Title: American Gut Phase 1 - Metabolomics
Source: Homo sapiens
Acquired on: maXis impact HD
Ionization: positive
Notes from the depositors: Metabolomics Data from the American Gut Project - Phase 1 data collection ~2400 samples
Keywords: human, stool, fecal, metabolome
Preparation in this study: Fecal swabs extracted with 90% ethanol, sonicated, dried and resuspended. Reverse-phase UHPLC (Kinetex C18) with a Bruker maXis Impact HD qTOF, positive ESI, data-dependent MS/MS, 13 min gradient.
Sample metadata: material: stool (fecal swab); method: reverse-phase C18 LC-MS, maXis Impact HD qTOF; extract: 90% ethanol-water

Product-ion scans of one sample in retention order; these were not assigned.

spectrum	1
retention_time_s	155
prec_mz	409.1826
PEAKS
407.1891; 100%
409.1828; 80%
363.1656; 5%

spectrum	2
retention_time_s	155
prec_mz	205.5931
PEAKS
183.0781; 100%
161.0660; 47%
163.0277; 21%
139.0511; 15%
189.0414; 12%
196.0870; 10%
148.0524; 8%
181.0363; 7%
126.0478; 6%
171.0327; 5%
126.0326; 5%
135.0477; 5%
177.1032; 4%
154.9852; 4%
81.0334; 4%
189.0072; 4%
166.0307; 3%
149.0656; 3%
155.0198; 3%
82.9800; 3%

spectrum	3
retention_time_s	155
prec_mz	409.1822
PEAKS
407.1885; 100%
409.1847; 37%
349.1815; 12%

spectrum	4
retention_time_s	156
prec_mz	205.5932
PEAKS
183.0790; 100%
161.0645; 61%
163.0280; 28%
181.0375; 23%
189.0403; 17%
148.0566; 15%
139.0539; 12%
152.0474; 8%
124.9883; 7%
151.0514; 7%
161.0103; 6%
184.0795; 6%
196.0818; 6%
125.0957; 6%
117.0372; 6%
145.0814; 6%
183.0491; 6%
150.9762; 5%
84.0844; 4%
100.9926; 4%
190.0444; 4%
189.9604; 4%
92.0481; 4%
160.8925; 3%
187.9618; 3%

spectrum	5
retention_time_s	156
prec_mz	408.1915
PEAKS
408.1930; 100%
349.1816; 52%
350.1876; 14%

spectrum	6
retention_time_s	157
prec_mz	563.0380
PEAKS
293.0128; 100%
481.2631; 20%
294.0153; 11%
311.0265; 6%
271.0308; 4%
482.2718; 4%
156.0130; 3%

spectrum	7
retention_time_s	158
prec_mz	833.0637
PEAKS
293.0137; 100%
563.0389; 16%
294.0147; 10%
295.0107; 10%
311.0225; 6%
564.0378; 3%

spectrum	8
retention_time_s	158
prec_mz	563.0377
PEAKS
293.0139; 100%
481.2635; 21%
295.0113; 12%
311.0249; 9%
271.0296; 7%
294.0126; 4%
482.2569; 4%

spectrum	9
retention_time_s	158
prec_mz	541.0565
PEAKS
271.0318; 100%
156.0110; 50%
272.0325; 13%
273.0246; 10%
459.2804; 9%
271.1132; 4%
92.0514; 3%

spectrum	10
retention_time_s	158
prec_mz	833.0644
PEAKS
293.0138; 100%
563.0439; 13%
564.0374; 10%
294.0114; 10%
295.0074; 9%
311.0190; 7%
565.0405; 6%

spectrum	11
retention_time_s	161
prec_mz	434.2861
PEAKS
415.2541; 100%
133.0853; 36%
89.0592; 35%
432.2800; 32%
416.2578; 23%
177.1117; 21%
221.1379; 7%
417.2598; 6%
371.2284; 4%

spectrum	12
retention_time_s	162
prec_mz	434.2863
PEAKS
415.2538; 100%
133.0856; 39%
89.0594; 35%
432.2803; 33%
416.2563; 21%
177.1115; 18%
221.1371; 7%
417.2587; 5%
371.2257; 3%
327.1993; 3%

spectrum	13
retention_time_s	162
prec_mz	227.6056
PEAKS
205.0898; 100%
207.0549; 59%
161.0624; 55%
183.0763; 32%
163.0263; 32%
189.0469; 28%
181.0396; 19%
225.0680; 19%
145.0141; 17%
208.0564; 16%
139.0512; 15%
126.0475; 14%
196.0816; 14%
89.0590; 13%
152.0601; 9%
163.9436; 9%
174.0694; 9%
226.0824; 8%
204.9665; 8%
135.0518; 8%
186.9886; 7%
148.0553; 7%
195.0511; 7%
179.0242; 7%
131.0313; 6%
164.0335; 6%
211.0466; 6%
217.0744; 6%
206.0407; 6%
206.0904; 5%
205.0066; 5%
181.9395; 4%

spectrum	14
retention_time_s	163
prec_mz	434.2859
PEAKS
415.2537; 100%
133.0854; 38%
89.0593; 33%
432.2781; 31%
416.2560; 22%
177.1111; 18%
417.2588; 7%
221.1377; 5%
327.1988; 4%
371.2276; 3%
265.1645; 3%

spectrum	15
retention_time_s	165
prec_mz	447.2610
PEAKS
429.2315; 100%
133.0846; 35%
103.0383; 32%
89.0607; 18%
430.2390; 16%
393.2094; 14%
447.2591; 13%
235.1157; 9%
191.0904; 9%
412.2332; 7%
313.1860; 6%
221.1375; 6%
194.0845; 5%
445.3331; 5%
135.0970; 4%
265.1798; 4%
295.1470; 4%
371.2467; 4%
161.1266; 4%
431.2399; 4%
147.0666; 4%
301.1326; 4%
411.2341; 4%
181.0051; 4%
403.1669; 3%
445.2704; 3%
342.0401; 3%
385.2092; 3%

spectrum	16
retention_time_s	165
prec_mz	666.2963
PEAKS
569.3088; 100%
570.3160; 54%
551.2983; 15%
663.2826; 13%
549.6049; 10%
571.3231; 10%
251.0772; 10%
249.0607; 9%
571.0017; 7%
603.1058; 7%
497.2328; 7%
308.1132; 7%
622.0375; 7%
391.1528; 7%
413.1764; 6%
547.1666; 6%
464.8099; 6%
632.2369; 6%
456.0073; 5%
465.2298; 5%
645.7115; 5%
189.0391; 5%
568.2048; 5%
397.9146; 5%
438.1801; 5%
646.2418; 5%
221.1394; 4%
269.0415; 4%
404.1025; 4%
628.5240; 4%
253.0824; 4%
373.0977; 4%
618.0692; 4%
298.0948; 4%
412.1753; 4%
573.3466; 4%

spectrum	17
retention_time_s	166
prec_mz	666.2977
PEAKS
569.3165; 100%
570.3257; 22%
571.3263; 15%
189.0479; 6%
466.6935; 6%
457.9487; 5%
396.4672; 5%
474.9913; 5%
646.9461; 5%
557.9765; 5%
644.0117; 5%
365.1511; 4%
399.1556; 4%
402.1158; 4%
583.2921; 4%
158.1138; 4%
277.0393; 4%
499.9706; 4%
516.8377; 4%
551.2921; 4%
277.1090; 3%
391.1700; 3%
486.5759; 3%
523.1653; 3%
524.2812; 3%
623.0347; 3%
467.9281; 3%
191.0357; 3%
321.1255; 3%
495.1418; 3%
649.2621; 3%

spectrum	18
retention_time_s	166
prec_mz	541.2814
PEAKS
497.2255; 100%
541.2853; 66%
481.2612; 28%
321.1212; 28%
523.2883; 25%
539.2691; 23%
277.0977; 16%
453.2006; 15%
207.0551; 14%
522.6724; 12%
523.0756; 12%
490.4054; 12%
432.0790; 11%
279.1019; 11%
464.7899; 11%
233.0732; 8%
189.0420; 7%
225.0646; 7%
275.0811; 7%
342.9655; 7%
395.9565; 7%
409.1752; 7%
502.2288; 7%
161.0037; 7%
234.0688; 7%
533.1423; 7%
346.9745; 6%
251.0790; 6%
339.0448; 6%
437.2299; 6%
475.9042; 6%
324.0553; 6%
335.1464; 6%
385.1102; 6%
231.0560; 5%
450.8172; 5%

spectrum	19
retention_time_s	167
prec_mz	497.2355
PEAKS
495.2407; 100%
497.2348; 81%

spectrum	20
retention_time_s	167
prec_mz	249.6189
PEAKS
227.1034; 100%
207.0544; 69%
161.0633; 61%
205.0927; 57%
183.0799; 39%
163.0281; 33%
174.0712; 30%
189.0450; 25%
233.0713; 22%
145.0171; 18%
89.0586; 18%
139.0503; 15%
228.1051; 14%
196.0789; 10%
181.0439; 9%
218.1035; 9%
187.0264; 9%
160.9713; 8%
219.0754; 6%
206.1014; 6%
223.1333; 6%
209.2339; 5%
221.0677; 5%
220.1125; 5%

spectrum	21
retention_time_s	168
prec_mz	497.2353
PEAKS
495.2400; 100%
497.2382; 33%
437.2375; 8%

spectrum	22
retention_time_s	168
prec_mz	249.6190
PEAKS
227.1030; 100%
183.0787; 31%
205.0864; 28%
161.0658; 27%
233.0685; 26%
139.0504; 25%
207.0545; 24%
189.0437; 19%
196.0830; 18%
163.0258; 18%
148.0591; 13%
145.0132; 12%
174.0728; 11%
225.0645; 10%
206.9933; 8%
218.0952; 8%
175.2170; 7%
126.0435; 7%
152.0636; 7%
103.9600; 6%
150.0522; 6%
246.9239; 6%
206.0903; 6%
185.0779; 5%
248.0262; 5%
184.0745; 5%
228.1140; 4%
154.0392; 4%
205.0416; 4%
227.2585; 3%
103.0378; 3%

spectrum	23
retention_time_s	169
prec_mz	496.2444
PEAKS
496.2442; 100%
437.2365; 42%
438.2418; 7%
439.2370; 3%

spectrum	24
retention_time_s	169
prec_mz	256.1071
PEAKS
256.1069; 100%
161.0658; 26%
159.0504; 14%
218.1077; 11%
227.1091; 11%
139.0536; 11%
181.0381; 10%
135.0400; 9%
251.0378; 9%
229.0635; 8%
235.0962; 8%
211.0149; 7%
133.0188; 7%
205.0950; 7%
178.9993; 7%
234.0966; 7%
223.0501; 6%
207.0540; 6%
190.0608; 5%
239.1485; 5%
116.9609; 5%
184.1226; 5%

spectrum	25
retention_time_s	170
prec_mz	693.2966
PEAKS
613.3416; 100%
614.3409; 31%
611.7722; 12%
431.2081; 10%
384.9701; 10%
395.2115; 10%
615.3390; 10%
265.1739; 9%
483.1382; 9%
567.9634; 9%
479.7906; 9%
658.9910; 9%
645.2155; 8%
536.8582; 8%
607.1186; 8%
569.2975; 7%
594.2057; 7%
633.1484; 7%
677.2678; 7%
289.9370; 7%
359.1270; 7%
479.0981; 7%
513.1478; 7%
609.5284; 7%
183.0587; 7%
557.1684; 7%
554.0962; 6%
595.2753; 6%
609.3911; 6%
678.2462; 6%
438.9799; 6%
613.2382; 6%
583.5871; 6%
614.2094; 6%
618.2586; 6%
351.9282; 6%

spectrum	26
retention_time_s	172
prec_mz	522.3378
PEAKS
503.3061; 100%
520.3326; 96%
133.0852; 36%
89.0591; 30%
504.3103; 24%
177.1118; 19%
221.1380; 7%
522.3383; 6%
505.3110; 6%
265.1646; 5%
459.2811; 3%

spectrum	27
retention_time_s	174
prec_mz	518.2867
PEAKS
503.3065; 100%
133.0854; 40%
89.0590; 38%
177.1122; 23%
504.3091; 15%
221.1375; 6%
265.1625; 4%
87.0437; 4%
309.1904; 4%

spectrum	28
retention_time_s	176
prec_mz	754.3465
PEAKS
657.3654; 100%
658.3765; 41%
673.3444; 23%
233.0695; 15%
671.3370; 14%
357.9931; 12%
752.0381; 11%
672.6083; 11%
596.2159; 10%
624.9896; 10%
310.1305; 10%
393.1951; 10%
251.0739; 9%
564.2958; 9%
433.1781; 9%
347.1352; 8%
413.0800; 8%
433.1093; 8%
593.0406; 8%
571.1263; 8%
659.3705; 8%
650.8558; 7%
449.2110; 7%
391.1633; 7%
617.1516; 7%
682.6345; 7%
694.2093; 7%
714.6155; 7%
481.2730; 7%
633.1588; 7%
689.3735; 7%
135.0870; 6%
321.1168; 6%
409.0237; 6%
497.9719; 6%
522.1253; 6%

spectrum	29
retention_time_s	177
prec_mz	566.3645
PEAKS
564.3596; 100%
547.3325; 67%
133.0853; 37%
89.0593; 36%
548.3356; 18%
177.1118; 14%
566.3651; 5%
221.1378; 4%
549.3376; 4%
87.0436; 3%

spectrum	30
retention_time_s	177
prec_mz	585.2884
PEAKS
585.2878; 100%
583.2939; 62%
539.2681; 2%

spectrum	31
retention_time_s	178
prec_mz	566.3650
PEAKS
564.3588; 100%
547.3320; 65%
133.0853; 24%
89.0591; 20%
548.3349; 15%
177.1115; 13%
566.3633; 6%
549.3384; 4%
221.1378; 4%

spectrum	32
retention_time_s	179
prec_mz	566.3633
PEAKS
564.3591; 100%
547.3320; 73%
89.0591; 36%
133.0852; 33%
177.1119; 16%
548.3345; 13%
566.3632; 6%
221.1369; 6%
549.3356; 6%
309.1937; 4%

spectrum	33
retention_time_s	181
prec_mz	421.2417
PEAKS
421.2432; 100%
419.2209; 35%
89.0594; 22%
188.0990; 18%
384.2047; 12%
97.0576; 10%
411.4203; 10%
105.0328; 10%
373.2144; 10%
159.0425; 9%
133.0823; 9%
209.8450; 9%
419.1679; 9%
80.0542; 9%
186.0963; 8%
372.6753; 8%
373.6580; 8%
195.0375; 8%
385.0879; 7%
397.9902; 7%
116.0677; 7%
210.9590; 7%
342.0271; 7%
153.1266; 6%
321.2120; 6%
416.0210; 6%
144.0076; 6%
210.9020; 6%
321.0975; 6%
226.9814; 5%
233.0290; 5%
338.9667; 5%
373.7127; 5%
363.1445; 5%

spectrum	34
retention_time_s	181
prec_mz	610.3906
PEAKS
608.3852; 100%
591.3591; 46%
133.0854; 30%
89.0594; 27%
592.3635; 14%
177.1114; 11%
610.3911; 7%
593.3652; 4%
221.1371; 4%

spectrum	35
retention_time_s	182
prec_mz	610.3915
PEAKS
608.3849; 100%
591.3582; 44%
89.0594; 29%
133.0854; 28%
592.3613; 12%
177.1113; 12%
610.3905; 6%
593.3671; 3%

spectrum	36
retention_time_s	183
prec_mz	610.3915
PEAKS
608.3864; 100%
591.3589; 42%
133.0854; 35%
89.0590; 31%
592.3613; 13%
177.1117; 12%
610.3945; 5%
221.1389; 4%
593.3643; 4%
87.0434; 3%

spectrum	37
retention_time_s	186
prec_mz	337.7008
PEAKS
89.0597; 100%
166.0897; 61%
329.1871; 43%
144.0768; 41%
315.1583; 40%
188.1017; 32%
251.0803; 31%
133.0850; 30%
277.0940; 26%
207.0535; 26%
218.0980; 23%
315.6589; 19%
240.1135; 18%
210.1156; 17%
233.0703; 17%
189.0455; 16%
177.1147; 16%
196.0818; 13%
134.0869; 12%
161.0652; 12%
232.1306; 12%
163.0280; 11%
175.0966; 9%
183.0738; 9%
329.6819; 9%
330.1891; 9%
173.0782; 9%
181.0361; 9%
254.1451; 9%
145.0200; 8%
227.1021; 7%
293.1573; 7%
284.1376; 7%

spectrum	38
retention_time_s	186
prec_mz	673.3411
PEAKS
673.3418; 100%
671.3463; 58%
570.3174; 2%
432.0624; 2%

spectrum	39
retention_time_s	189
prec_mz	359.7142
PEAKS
89.0590; 100%
133.0855; 68%
166.0887; 57%
177.1112; 42%
351.1999; 41%
188.1028; 38%
144.0763; 32%
210.1140; 30%
351.7083; 22%
232.1322; 20%
337.1697; 17%
189.0409; 15%
251.0745; 14%
155.0986; 12%
254.1486; 11%
340.7109; 11%
276.1549; 11%
277.0951; 11%
205.0887; 9%
207.0524; 8%
321.1189; 8%
315.1710; 8%
161.0675; 8%
183.0797; 7%
329.6894; 7%
283.1667; 7%
175.0941; 7%
262.1336; 6%
181.0331; 6%
90.0650; 6%

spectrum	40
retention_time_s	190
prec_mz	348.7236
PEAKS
89.0598; 100%
133.0856; 65%
177.1125; 62%
221.1409; 30%
155.0993; 14%
166.0910; 13%
199.1246; 13%
144.0752; 13%
102.0672; 11%
80.0547; 10%
124.0798; 9%
347.1730; 9%
340.2054; 9%
188.1024; 8%
243.1568; 7%
340.7104; 7%
151.0940; 6%
111.0733; 6%
134.0876; 5%
87.0416; 5%
164.1118; 5%
283.1697; 4%
178.1151; 4%
239.1490; 4%
327.2067; 4%
195.1325; 4%
341.2273; 3%
202.0838; 3%
265.1626; 3%
